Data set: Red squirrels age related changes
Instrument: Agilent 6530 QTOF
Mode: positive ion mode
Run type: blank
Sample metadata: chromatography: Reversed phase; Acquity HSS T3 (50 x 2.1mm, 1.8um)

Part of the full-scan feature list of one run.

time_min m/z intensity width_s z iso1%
25.92 855.720 3.2e3 7 - -
25.93 935.734 1.1e4 22 1 66
25.93 786.625 6.9e3 7 - -
25.93 799.653 5.3e3 7 - -
25.93 295.226 3.5e3 14 - -
25.93 689.515 1.1e4 5 1 48
25.93 182.971 5.0e3 6 - -
25.93 778.574 3.3e3 6 1 56
25.94 316.234 5.9e3 6 2 47
25.94 902.735 4.6e3 4 - -
25.94 313.274 4.4e3 7 1 26
25.94 688.440 3.2e3 5 - -
25.95 610.542 2.0e4 5 1 42
25.95 638.573 6.5e3 5 - -
25.95 631.472 3.6e3 6 1 46
25.95 639.565 3.6e3 4 - -
25.95 872.655 3.3e3 3 1 73
25.95 624.556 3.1e3 6 1 54
25.99 406.303 6.9e3 8 2 52
26.01 787.660 7.4e3 8 - -
26.02 140.995 1.3e4 88 - -
26.02 426.793 5.7e3 7 2 58
26.02 809.636 5.0e3 7 - -
26.02 205.988 3.1e3 58 - -
26.03 864.648 3.7e3 9 1 71
26.05 855.722 3.2e3 3 - -
26.08 820.622 9.1e3 8 - -
26.08 798.639 1.4e4 9 - -
26.08 419.311 8.3e3 7 2 51
26.09 870.642 9.5e3 7 1 63
26.09 660.559 4.6e3 7 1 59
26.11 173.962 7.1e3 88 - -
26.12 848.660 1.9e4 8 1 56
26.12 785.657 3.8e3 7 - -
26.12 715.578 3.3e3 25 - -
26.13 186.981 1.5e4 88 - -
26.13 159.982 6.3e3 74 - -
26.13 853.725 1.6e4 34 1 51
26.13 851.711 1.5e4 33 1 58
26.13 369.352 1.3e4 35 - -
26.13 784.654 4.2e3 4 - -
26.13 922.767 3.3e3 16 - -
26.13 924.779 3.3e3 18 - -
26.13 883.757 3.2e3 11 - -
26.14 169.984 6.5e3 57 - -
26.14 880.743 3.3e3 4 - -
26.15 603.502 1.3e4 4 1 41
26.15 141.959 1.2e4 89 - -
26.15 905.756 6.3e3 35 1 63
26.15 937.747 5.5e3 37 1 52
26.15 701.549 4.7e3 17 1 63
26.16 182.969 6.0e3 72 - -
26.17 879.734 5.4e3 19 - -
26.17 896.742 3.9e3 6 - -
26.17 855.734 3.4e3 9 - -
26.18 760.587 3.4e3 29 - -
26.18 904.758 3.3e3 13 - -
26.18 825.676 8.6e3 6 1 54
26.19 758.573 4.1e3 38 - -
26.20 664.589 1.3e4 6 - -
26.20 619.530 1.0e4 6 1 50
26.20 329.243 8.7e3 6 2 44
26.20 772.622 7.5e3 8 1 75
26.20 650.572 4.8e3 7 1 48
26.20 675.450 3.3e3 4 1 51
26.21 657.485 4.9e3 4 1 46
26.22 748.622 8.7e3 6 1 47
26.22 909.735 6.4e3 5 1 65
26.22 703.510 3.1e3 4 - -
26.23 824.651 9.0e3 13 - -
26.23 802.651 5.3e3 6 - -
26.23 770.603 3.9e3 7 1 58
26.24 794.606 4.4e3 7 1 76
26.24 896.726 3.5e3 4 - -
26.24 847.656 3.3e3 6 - -
26.24 808.597 3.1e3 19 - -
26.26 419.311 9.5e3 7 2 55
26.26 810.654 5.8e3 5 - -
26.26 428.298 3.3e3 6 2 57
26.27 832.664 2.0e4 6 1 62
26.27 730.579 5.4e3 9 1 51
26.28 780.582 4.9e3 8 1 60
26.28 730.574 5.3e3 8 1 52
26.28 616.562 4.3e3 6 1 57
26.28 883.746 3.7e3 6 - -
26.29 941.729 4.8e3 36 - -
26.29 836.655 3.3e3 7 - -
26.30 155.003 3.7e3 75 - -
26.31 892.731 4.5e3 16 - -
26.31 701.550 4.1e3 12 - -
26.32 665.530 3.9e3 5 - -
26.32 871.733 3.3e3 17 1 82
26.33 605.478 3.3e3 7 1 51
26.33 691.533 1.1e4 7 1 47
26.33 903.746 7.4e3 28 - -
26.33 101.965 5.9e3 88 - -
26.33 665.519 4.2e3 6 1 53
26.34 927.744 1.8e4 32 - -
26.34 696.580 1.0e4 11 1 42
26.34 877.734 7.5e3 32 1 62
26.34 167.010 6.0e3 75 - -
26.34 896.750 4.1e3 5 - -
26.34 133.930 4.0e3 53 - -
26.34 942.739 3.6e3 35 - -
26.35 907.766 1.4e4 33 - -
26.35 891.728 5.5e3 28 - -
26.35 924.786 4.1e3 12 - -
26.35 918.737 3.7e3 35 - -
26.36 669.560 1.3e4 11 1 52
26.36 174.958 7.5e3 54 - -
26.36 370.356 4.4e3 35 - -
26.36 827.700 3.2e3 10 - -
26.37 899.712 1.6e4 22 1 58
26.37 929.756 1.2e4 33 1 56
26.37 825.679 7.6e3 5 1 54
26.37 689.571 3.3e3 11 - -
26.38 671.575 1.9e4 10 1 47
26.38 695.576 1.8e4 11 - -
26.38 928.749 1.2e4 31 - -
26.38 897.707 1.1e4 22 - -
26.38 902.741 9.4e3 26 - -
26.38 904.769 4.1e3 8 - -
26.38 908.768 8.4e3 32 - -
26.38 917.734 5.6e3 36 - -
26.38 176.953 4.8e3 52 - -
26.38 892.739 4.6e3 10 - -
26.38 889.715 3.3e3 7 - -
26.39 881.756 2.0e4 21 1 63
26.39 901.727 1.7e4 25 - -
26.39 922.775 4.3e3 22 - -
26.39 923.013 3.1e3 15 - -
26.40 629.514 9.0e3 7 1 43
26.40 898.709 7.8e3 21 - -
26.40 923.769 4.7e3 34 - -
26.40 876.784 3.8e3 11 - -
26.40 875.711 3.3e3 10 - -
26.41 943.738 5.3e3 34 - -
26.45 774.638 6.1e3 11 1 65
26.45 909.581 3.3e3 5 - -
26.46 796.623 6.3e3 7 - -
26.47 882.593 1.3e4 8 1 68
26.48 812.652 6.4e3 8 - -
26.48 442.811 4.1e3 8 2 54
26.48 871.623 3.9e3 9 - -
26.48 862.625 3.1e3 10 1 69
26.48 877.677 3.9e3 2 - -
26.48 422.299 3.8e3 7 2 62
26.48 797.629 3.6e3 9 - -
26.49 846.637 7.4e3 7 1 64
26.49 551.504 5.8e3 6 1 45
26.49 825.652 5.6e3 10 1 42
26.49 806.640 5.5e3 4 2 102
26.50 867.622 5.9e3 6 1 76
26.51 883.745 3.5e3 7 - -
26.52 883.758 3.5e3 5 - -
26.53 877.707 4.3e3 3 - -
26.54 182.971 5.3e3 14 - -
26.55 908.756 4.5e3 7 - -
26.55 822.648 3.9e3 17 1 80
26.55 642.578 3.9e3 4 1 49
26.56 143.032 6.3e3 12 - -
26.56 780.581 3.7e3 6 1 67
26.59 819.653 3.8e3 7 2 89
26.61 909.610 1.0e4 8 1 43
26.62 435.305 1.1e4 7 2 53
26.62 436.305 6.4e3 6 2 47
26.62 851.662 3.1e3 4 - -
26.63 832.652 8.0e3 6 2 104
26.63 910.610 4.9e3 6 - -
26.63 908.609 1.3e4 8 - -
26.63 897.653 4.3e3 3 - -
26.63 898.635 3.4e3 3 - -
26.63 431.804 3.2e3 8 2 72
26.66 894.714 1.5e4 4 - -
26.67 848.649 4.2e3 6 - -
26.69 787.886 1.7e4 9 - -
26.69 837.912 1.3e4 3 - -
26.69 852.949 3.7e3 11 - -
26.69 849.902 3.3e3 9 1 85
26.71 182.988 5.2e3 6 - -
26.72 820.894 7.7e3 6 1 53
26.72 897.973 6.2e3 10 1 67
26.72 848.893 5.4e3 11 - -
26.72 383.407 4.2e3 9 - -
26.73 901.984 1.6e4 33 - -
26.73 668.767 1.3e4 6 - -
26.73 930.027 1.1e4 32 - -
26.73 900.976 1.1e4 32 - -
26.73 903.003 9.0e3 33 - -
26.73 669.758 8.9e3 6 - -
26.73 922.275 6.3e3 35 - -
26.73 853.963 4.5e3 13 1 57
26.73 906.018 4.4e3 9 1 56
26.73 687.749 3.5e3 3 - -
26.73 871.977 3.3e3 9 1 75
26.73 670.748 3.2e3 12 - -
26.73 878.987 3.8e3 16 - -
26.74 928.011 1.2e4 22 1 64
26.74 646.780 3.8e3 7 1 60
26.75 891.994 5.3e3 33 1 70
